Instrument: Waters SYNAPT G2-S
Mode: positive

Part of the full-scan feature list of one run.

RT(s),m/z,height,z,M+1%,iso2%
225,191.142,2.9e3,-,-,-
225,271.150,2.4e3,-,-,-
230,185.114,6.8e3,-,-,-
230,241.067,4.9e3,-,-,-
233,557.159,8.3e3,-,-,-
233,137.059,4.2e3,-,-,-
237,235.132,4.9e3,-,-,-
242,509.159,2.3e4,-,-,-
242,328.210,1.9e4,-,-,-
242,411.161,4.9e3,1,20,-
242,133.064,3.8e3,-,-,-
242,333.129,3.6e3,-,-,-
242,473.196,2.5e3,-,-,-
242,140.068,2.5e3,-,-,-
245,227.058,2.1e4,-,-,-
245,355.170,1.7e4,-,-,-
245,139.006,6.4e3,-,-,-
245,219.100,3.8e3,-,-,-
245,431.130,3.0e3,-,-,-
250,369.150,2.2e6,1,15,-
250,311.147,1.2e5,1,15,-
250,385.118,3.4e4,-,-,-
250,135.116,3.4e4,-,-,-
250,193.119,3.1e4,1,9,-
250,265.142,2.9e4,-,-,-
250,184.056,2.5e4,-,-,-
250,107.085,2.3e4,-,-,-
250,252.156,2.3e4,-,-,-
250,247.132,1.6e4,-,-,-
250,283.152,1.3e4,-,-,-
250,275.126,1.1e4,-,-,-
250,409.180,7.4e3,-,-,-
250,172.975,5.5e3,-,-,-
250,231.136,5.4e3,-,-,-
250,229.121,5.0e3,-,-,-
250,118.065,4.9e3,-,-,-
250,499.212,4.8e3,-,-,-
250,105.070,4.5e3,-,-,-
250,199.021,4.1e3,-,-,-
250,403.087,3.8e3,-,-,-
